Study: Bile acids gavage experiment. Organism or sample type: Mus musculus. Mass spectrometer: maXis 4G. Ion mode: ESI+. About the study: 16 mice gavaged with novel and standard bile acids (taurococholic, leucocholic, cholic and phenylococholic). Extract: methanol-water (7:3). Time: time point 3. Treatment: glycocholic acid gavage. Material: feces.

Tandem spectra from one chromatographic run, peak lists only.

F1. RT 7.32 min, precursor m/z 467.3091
467.3087 999 | 465.2908 49 | 333.2031 25 | 319.2404 39 | 318.2505 103 | 317.2439 515 | 317.1800 29 | 315.2258 25 | 299.0107 21 | 251.0849 25 | 237.1055 28 | 194.1256 73 | 193.1209 21 | 173.0317 21 | 155.0091 66 | 139.0466 24 | 126.0681 21 | 121.1034 38 | 109.1051 24 | 109.0671 25

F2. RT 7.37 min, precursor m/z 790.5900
468.3134 318 | 467.3094 999 | 466.3012 116

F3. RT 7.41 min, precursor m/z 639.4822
639.4828 211 | 376.2378 104 | 375.2377 564 | 359.2301 45 | 358.2346 171 | 357.2286 999 | 346.2704 41 | 341.2090 49 | 340.2237 110 | 339.2173 633 | 321.2115 50

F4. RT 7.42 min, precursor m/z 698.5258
376.2512 73 | 375.2477 386 | 348.2149 54 | 347.2739 258 | 347.2173 193 | 346.2696 999 | 345.2354 180

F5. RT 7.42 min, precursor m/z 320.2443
276.1346 179 | 273.1467 197 | 266.2577 241 | 247.2396 612 | 223.2062 184 | 221.0670 179 | 209.1948 262 | 191.1820 436 | 181.1669 283 | 177.1669 389 | 168.1499 187 | 167.1416 244 | 163.1525 519 | 157.1266 179 | 153.1271 353 | 151.1550 208 | 149.1345 571 | 139.1138 332 | 136.1236 215 | 135.1189 690 | 123.1199 358 | 121.1032 672 | 111.1241 239 | 111.0842 272 | 105.0564 200 | 97.1064 426 | 97.0731 366 | 95.0885 999

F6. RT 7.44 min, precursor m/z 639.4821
639.4824 184 | 605.4038 42 | 380.2441 47 | 378.2938 41 | 376.2515 69 | 375.2411 478 | 375.0552 46 | 363.1108 41 | 359.2377 74 | 358.2307 141 | 357.2269 999 | 346.2598 72 | 341.2051 60 | 340.2203 221 | 339.2189 815 | 337.1947 44 | 331.2340 65 | 321.2095 50 | 321.1750 40 | 319.2178 44 | 281.0868 47 | 229.1005 41 | 147.1029 68 | 125.0989 41 | 77.0125 48

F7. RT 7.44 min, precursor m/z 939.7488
664.4223 46 | 643.4728 58 | 642.4738 48 | 641.4822 78 | 640.4865 381 | 640.4064 57 | 639.4841 999 | 637.4531 62 | 636.4434 73 | 635.4478 74 | 526.2610 45 | 505.2598 50 | 465.3014 90 | 375.2422 140 | 357.2329 115 | 345.2341 118 | 341.2005 132 | 295.2309 43 | 251.1350 54 | 246.1598 54 | 197.0810 55 | 194.0412 43 | 187.1110 62 | 182.9859 49 | 175.1528 53 | 165.0922 44 | 162.9987 43 | 153.0720 55

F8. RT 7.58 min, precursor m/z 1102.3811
738.9370 41 | 645.0056 144 | 644.0051 999 | 623.3292 41 | 542.2307 46 | 483.3714 61 | 481.3561 101 | 332.1750 48 | 329.2408 42 | 151.0754 51

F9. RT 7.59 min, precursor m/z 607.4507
607.4462 999 | 605.3934 114 | 499.2693 58 | 395.0828 67 | 375.2439 62 | 353.2104 61 | 338.2421 228 | 337.2352 598 | 335.2142 53 | 297.2338 65 | 293.2041 164 | 279.2233 58 | 234.2013 56 | 223.1732 57 | 216.1031 55 | 213.1159 76 | 209.1393 64 | 209.1084 83 | 207.1337 56 | 205.1613 74 | 199.1046 58 | 192.0871 71 | 189.1103 57 | 173.1346 55 | 151.1116 61 | 149.0992 61 | 137.0641 76 | 119.0957 61

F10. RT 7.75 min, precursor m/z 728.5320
378.2680 131 | 377.2644 999 | 375.2597 61 | 374.7585 198 | 374.2569 451

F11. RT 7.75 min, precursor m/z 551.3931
394.2313 42 | 393.2280 116 | 375.2591 149 | 374.7600 448 | 374.2575 999 | 337.2025 242 | 319.1933 60 | 263.2373 102 | 243.1442 297 | 206.1260 136 | 197.1216 196 | 167.0252 86

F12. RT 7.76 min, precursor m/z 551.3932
393.2301 116 | 375.2606 115 | 374.7596 479 | 374.2565 999 | 355.2128 42 | 338.2079 66 | 337.2033 277 | 319.1899 40 | 263.2359 92 | 243.1437 255 | 206.1244 125 | 197.1207 218 | 167.0235 66 | 131.0058 61

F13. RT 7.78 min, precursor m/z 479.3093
479.3123 999 | 477.3220 45 | 427.3542 59 | 400.2963 41 | 395.2581 134 | 395.2236 38 | 358.2898 42 | 357.2868 41 | 328.1992 77 | 327.1908 169 | 315.2374 41 | 265.2237 81 | 243.1018 39 | 238.0212 41 | 215.1811 40 | 203.0975 37 | 193.1180 56 | 191.1036 51 | 188.0403 39 | 187.1153 42 | 187.0364 112 | 179.1053 67 | 177.1673 42 | 163.0644 36 | 147.1200 55 | 135.1182 41 | 126.0278 40 | 122.1092 41

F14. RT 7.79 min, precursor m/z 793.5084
440.2348 112 | 439.2352 440 | 394.2328 180 | 393.2300 807 | 377.2597 74 | 355.2119 133 | 338.2035 212 | 337.2026 999 | 320.1905 45 | 319.1922 123

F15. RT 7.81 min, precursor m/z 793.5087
605.5557 51 | 442.2550 41 | 441.2535 46 | 440.2393 77 | 439.2377 287 | 423.1967 48 | 411.2448 77 | 394.2350 245 | 393.2302 861 | 377.2617 144 | 355.2177 143 | 339.2116 54 | 338.2054 170 | 337.2027 999 | 319.1893 170 | 170.0988 44 | 149.1351 47 | 148.1052 49 | 147.1034 41

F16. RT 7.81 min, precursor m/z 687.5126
378.2672 89 | 377.2644 589 | 336.2401 44 | 334.2435 212 | 333.2378 999 | 333.1733 46 | 304.9530 44 | 291.2117 49 | 187.1376 42

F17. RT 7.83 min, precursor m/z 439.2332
355.2170 159 | 339.2163 43 | 338.2088 121 | 337.2036 999 | 321.2033 54 | 320.2002 48 | 319.1926 182

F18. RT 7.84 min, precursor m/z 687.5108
379.2816 41 | 378.2686 296 | 377.2648 999 | 334.2431 186 | 333.2402 591 | 331.2284 50 | 277.2161 44

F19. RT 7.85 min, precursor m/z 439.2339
355.2169 73 | 338.2064 205 | 337.2051 999 | 319.1901 229 | 165.0949 55

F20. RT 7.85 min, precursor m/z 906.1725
552.8961 50 | 552.3998 155 | 551.8978 421 | 551.3946 646 | 505.2454 43 | 377.2614 45 | 375.2617 117 | 374.7586 420 | 374.2565 999

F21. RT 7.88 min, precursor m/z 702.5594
378.2684 114 | 377.2635 326 | 349.2902 183 | 348.2839 999

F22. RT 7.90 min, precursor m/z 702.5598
377.2643 307 | 350.2831 77 | 349.2895 243 | 349.2350 75 | 348.2852 999 | 184.0721 45

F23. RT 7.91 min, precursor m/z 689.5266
378.2680 202 | 377.2634 999 | 336.2574 66 | 335.2528 348

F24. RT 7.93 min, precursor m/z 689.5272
378.2695 253 | 377.2652 999 | 336.2562 82 | 335.2555 466 | 335.1846 44 | 317.1755 49

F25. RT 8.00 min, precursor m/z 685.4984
377.2643 166 | 335.2537 135 | 333.2311 52 | 332.2299 199 | 331.2219 999

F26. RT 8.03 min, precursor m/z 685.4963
683.4865 52 | 636.3420 54 | 469.3672 53 | 457.3107 58 | 411.2368 56 | 409.2128 58 | 378.0868 61 | 377.2628 339 | 361.1772 57 | 347.2224 53 | 336.2524 52 | 335.2530 627 | 335.2118 127 | 334.2385 56 | 333.2307 80 | 332.2289 177 | 331.2257 999 | 319.6630 54 | 279.2158 70 | 263.1203 70 | 257.1224 55 | 231.0988 67 | 200.0889 59 | 191.1109 59 | 177.1162 57 | 138.0481 54 | 89.0638 123 | 80.0644 65

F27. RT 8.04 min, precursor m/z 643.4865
336.2585 61 | 335.2554 673 | 333.2349 112 | 332.2270 358 | 331.2234 999

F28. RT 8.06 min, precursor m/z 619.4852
617.4172 79 | 540.0082 60 | 520.2860 47 | 493.9821 46 | 459.3277 44 | 377.2602 42 | 373.9629 47 | 341.2515 49 | 337.2045 112 | 336.2568 55 | 335.2542 447 | 333.2370 54 | 332.2304 152 | 331.2250 137 | 311.1458 61 | 310.1328 55 | 309.2312 77 | 308.2238 291 | 307.2230 999 | 307.1495 92 | 301.1471 75 | 261.0413 47 | 253.1902 45 | 231.1627 46 | 207.1026 74 | 171.0805 43 | 135.0020 112 | 123.0856 50

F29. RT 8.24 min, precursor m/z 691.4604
689.4547 51 | 379.2813 172 | 337.1537 46 | 336.2567 220 | 335.2538 707 | 335.1474 44 | 334.2457 402 | 333.2372 999 | 332.2244 48 | 331.2202 48 | 221.1342 50 | 213.1106 51 | 175.1324 41 | 157.1016 43 | 147.1014 72 | 135.0058 84 | 123.0468 59 | 87.0505 42

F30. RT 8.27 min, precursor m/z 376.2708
357.2230 160 | 340.2917 283 | 339.2897 628 | 339.2195 663 | 321.2077 103 | 266.2535 213 | 265.2528 999 | 248.2453 175 | 247.2417 687 | 223.0489 454 | 167.0302 188 | 163.1498 128 | 153.1308 169 | 149.1316 188 | 149.0172 220 | 139.1138 170 | 136.1228 189 | 135.1213 401 | 131.0047 230 | 123.1189 164 | 121.1056 327 | 111.1186 163 | 109.1040 256 | 107.0918 107 | 97.1064 114 | 97.0664 137 | 95.0887 153 | 81.0755 115

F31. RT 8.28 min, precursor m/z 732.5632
380.2845 132 | 379.2801 999 | 377.2647 114

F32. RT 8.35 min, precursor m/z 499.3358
499.3360 999 | 497.3446 81 | 483.3161 50 | 343.1061 51 | 339.2176 71 | 323.1499 50 | 319.1934 48 | 275.1258 56 | 273.2286 60 | 265.2287 66 | 248.1857 56 | 237.1132 66 | 219.0169 49 | 189.1602 47 | 181.0934 88 | 180.0704 55 | 177.0904 58 | 166.9876 64 | 145.1006 51 | 145.0511 62 | 139.0824 61 | 139.0414 65 | 137.0991 98

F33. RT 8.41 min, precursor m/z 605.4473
505.2799 47 | 326.2087 131 | 325.2090 999 | 237.0701 50 | 227.1128 43 | 209.0746 48 | 203.1378 50 | 199.1214 43 | 135.0040 109 | 133.0933 64 | 107.0929 56

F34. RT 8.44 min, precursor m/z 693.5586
380.2791 77 | 379.2787 260 | 377.2621 179 | 338.2737 215 | 337.2686 999 | 337.1994 43 | 325.2104 70

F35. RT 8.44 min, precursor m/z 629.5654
337.2024 58 | 325.2073 136 | 298.2776 213 | 297.2772 999 | 266.2534 122 | 265.2509 925 | 248.2458 124 | 247.2418 671 | 241.2189 62 | 227.1990 63 | 223.2415 77 | 223.2043 47 | 199.1705 59 | 195.1757 52 | 191.1792 62 | 181.1613 51 | 177.1629 102 | 167.1480 51 | 163.1520 91 | 151.1501 78 | 149.1346 192 | 139.1140 124 | 137.1361 56 | 135.1206 143 | 123.1179 45 | 121.1059 153 | 111.1211 66 | 109.1028 47

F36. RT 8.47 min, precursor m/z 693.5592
676.4448 41 | 379.2806 307 | 378.2748 93 | 377.2667 146 | 355.2438 46 | 338.2746 216 | 337.2681 999 | 337.2035 98 | 333.2374 59 | 234.1270 55 | 219.0582 43 | 213.1098 57 | 213.0465 45 | 205.1420 71 | 199.0972 47 | 197.1175 41 | 193.0908 49 | 133.0882 87 | 101.0658 59 | 87.0839 46

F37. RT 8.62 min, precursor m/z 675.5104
594.3394 55 | 379.2293 52 | 364.2509 122 | 363.2504 453 | 345.2382 52 | 336.2567 119 | 335.2552 999 | 333.2881 74 | 333.2396 168 | 297.1852 63 | 249.1723 67 | 201.0968 56 | 195.1331 61 | 191.1304 58 | 180.1077 69 | 177.0059 55 | 175.1370 94 | 173.1223 60 | 164.0350 52 | 161.1217 56 | 148.1115 71 | 147.1067 211 | 135.0089 82 | 133.0938 67 | 131.1149 61 | 104.0905 64 | 101.0651 51 | 89.0655 105

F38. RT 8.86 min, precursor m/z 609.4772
509.2656 91 | 379.1549 48 | 351.2468 42 | 328.2320 200 | 327.2268 999 | 327.1731 43 | 325.2092 170 | 295.1184 52 | 291.1121 44 | 283.2556 56 | 255.2292 41 | 255.1144 55 | 251.1277 40 | 232.2362 41 | 226.9492 49 | 207.1332 42 | 193.0896 41 | 172.0952 42 | 162.0679 40 | 133.0903 77 | 101.0508 46

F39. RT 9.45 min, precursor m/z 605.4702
605.4717 999 | 476.8443 41 | 474.3554 28 | 465.3179 30 | 424.8885 33 | 353.1738 37 | 336.1499 28 | 321.2368 286 | 321.1193 41 | 309.2228 33 | 309.1173 84 | 308.2201 59 | 307.2218 442 | 299.1136 28 | 292.1733 35 | 240.9178 51 | 238.1156 29 | 221.1470 29 | 205.0414 28 | 195.1094 32 | 193.1170 33 | 193.0813 44 | 177.1084 33 | 158.9643 30

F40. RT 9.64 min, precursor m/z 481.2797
481.2768 999 | 421.2054 55 | 331.2270 65 | 307.2237 52 | 304.8479 54 | 275.9447 50 | 240.9211 84 | 237.1111 174 | 222.8979 62 | 185.8885 53 | 184.8931 55 | 134.9988 74

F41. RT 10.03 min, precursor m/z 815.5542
815.5578 999 | 389.2545 218 | 331.2284 213 | 302.2091 182 | 273.1867 287 | 270.9760 213 | 253.1534 181 | 244.1648 328 | 226.9515 188 | 222.1527 293 | 215.1469 506 | 209.1260 178 | 199.0962 186 | 193.1370 261 | 191.1318 246 | 189.1481 196 | 186.1228 419 | 184.0732 420 | 177.1148 217 | 175.1317 215 | 159.1405 220 | 157.1217 226 | 143.1099 190 | 133.0896 303 | 117.0945 270 | 115.0790 224 | 99.0845 207 | 87.0499 179

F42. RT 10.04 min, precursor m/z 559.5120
559.5107 999 | 378.8757 51 | 357.0939 60 | 312.8780 47 | 308.9245 57 | 308.8970 91 | 280.9121 56 | 249.1035 60 | 243.9200 51 | 240.9269 65 | 226.9517 127 | 176.0669 78 | 111.0464 50

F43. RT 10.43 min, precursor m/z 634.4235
632.4739 51 | 631.4794 91 | 561.3496 58 | 497.2676 47 | 447.2019 51 | 430.8997 85 | 427.1453 46 | 365.1929 47 | 362.9205 171 | 359.1356 45 | 339.2882 53 | 321.1877 45 | 311.2901 64 | 296.9896 72 | 294.9413 165 | 275.1575 88 | 249.1534 69 | 247.8292 75 | 233.1724 57 | 227.9548 79 | 226.9515 999 | 225.1048 48 | 212.0984 52 | 209.0813 55 | 158.9650 99 | 156.9902 51 | 151.1010 55

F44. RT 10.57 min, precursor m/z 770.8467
702.4239 64 | 631.4840 114 | 518.8658 68 | 494.9720 64 | 469.2818 98 | 430.9083 195 | 405.2417 108 | 363.1858 73 | 362.9259 275 | 341.1594 88 | 337.2100 69 | 323.1497 91 | 298.0245 73 | 270.9819 68 | 257.8277 64 | 230.9869 68 | 226.9548 999 | 216.9240 73 | 188.1009 73 | 179.0719 68 | 175.1340 64 | 170.0327 66 | 158.9630 130 | 147.1023 128 | 133.0876 86 | 99.0811 133 | 89.0634 62 | 87.0509 68

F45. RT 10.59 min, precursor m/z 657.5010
657.5020 999 | 655.6138 80 | 642.7233 64 | 623.3775 65 | 613.4585 71 | 374.9113 61 | 367.1698 115 | 363.9297 64 | 345.0103 61 | 337.2702 135 | 322.2413 70 | 321.2327 170 | 314.9959 67 | 295.1462 84 | 271.1043 86 | 270.9799 86 | 259.1357 65 | 245.1151 68 | 237.1063 114 | 193.0836 71 | 178.1106 63 | 175.0359 69 | 158.9663 115 | 137.1320 72 | 123.1260 65 | 121.1055 69 | 89.0642 82 | 81.0647 66

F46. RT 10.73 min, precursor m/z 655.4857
655.4951 999 | 653.4453 63 | 612.0972 70 | 375.2536 169 | 361.2172 69 | 359.2540 79 | 346.1507 57 | 338.2807 109 | 337.2708 152 | 319.2260 429 | 315.0087 126 | 311.1538 63 | 306.1273 58 | 301.2104 65 | 285.1251 65 | 283.2681 67 | 279.1620 63 | 270.9782 65 | 247.0532 59 | 245.0792 86 | 244.9767 90 | 235.1256 87 | 226.9482 110 | 177.1004 60 | 173.1163 68 | 158.9635 81 | 137.0074 59 | 135.0053 177

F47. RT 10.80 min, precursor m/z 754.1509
752.6289 93 | 752.4809 110 | 752.3019 77 | 752.1839 82 | 752.0769 65 | 751.8398 78 | 751.4918 136 | 751.3997 59 | 751.1009 59 | 750.8310 67 | 746.3326 65 | 743.9646 56 | 732.8199 112 | 732.4842 262 | 732.1540 623 | 731.8209 999 | 731.4886 653 | 711.3743 205 | 710.3846 55 | 709.3854 130 | 685.4676 82 | 395.2418 55 | 325.2151 59 | 273.1883 64 | 270.9729 76 | 267.1725 62 | 226.9489 140 | 186.1228 61

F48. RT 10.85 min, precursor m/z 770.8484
768.6253 82 | 635.9677 61 | 590.8101 72 | 542.9307 60 | 497.3502 82 | 473.1953 73 | 430.9217 80 | 417.4030 58 | 397.1999 86 | 377.1669 62 | 367.1730 71 | 362.9289 269 | 344.1877 82 | 311.1431 105 | 294.9348 89 | 266.1628 68 | 257.1425 60 | 243.1158 102 | 243.0537 60 | 227.9570 64 | 226.9540 999 | 213.1102 143 | 199.1010 62 | 177.1163 79 | 161.1207 66 | 158.9643 181 | 145.1142 75 | 86.1021 105

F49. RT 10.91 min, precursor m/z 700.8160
697.6603 57 | 683.4310 54 | 667.4044 58 | 566.9012 76 | 563.3565 62 | 498.8990 129 | 479.1761 56 | 443.3638 54 | 430.9035 450 | 387.1686 51 | 365.1172 52 | 362.9225 477 | 361.2159 53 | 315.1795 66 | 303.1768 72 | 294.9332 63 | 283.1549 54 | 226.9497 999 | 191.1286 67 | 187.1351 55 | 182.0901 62 | 175.1344 63 | 163.1058 59 | 159.1407 68 | 153.0515 52 | 135.0160 69 | 104.0760 88 | 101.1040 63

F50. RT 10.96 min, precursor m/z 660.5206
660.5195 999 | 658.5363 59 | 657.5142 53 | 599.4887 51 | 455.2697 63 | 381.2690 54 | 379.2754 205 | 359.2638 146 | 338.2876 52 | 337.2750 114 | 324.2586 111 | 324.1487 60 | 323.2531 274 | 298.9860 45 | 295.1263 51 | 294.1701 57 | 247.2314 53 | 234.1278 51 | 226.9567 78 | 208.9576 45 | 175.0323 59 | 149.0266 46 | 137.0603 57 | 132.9931 51

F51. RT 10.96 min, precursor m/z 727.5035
727.5034 54 | 686.4474 69 | 685.4366 177 | 661.5237 56 | 660.5201 332 | 660.4490 56 | 659.5210 999 | 613.4848 42 | 598.5050 45 | 430.7803 41 | 337.2705 41 | 329.1219 44 | 323.2473 65 | 318.8819 40 | 270.9855 57 | 238.1101 59 | 237.1130 47 | 233.1113 51 | 226.9518 171 | 205.1471 42 | 205.0445 43 | 191.1251 41 | 164.9271 41 | 137.0605 62 | 135.0062 79 | 120.0945 41 | 115.1245 41 | 103.0797 44
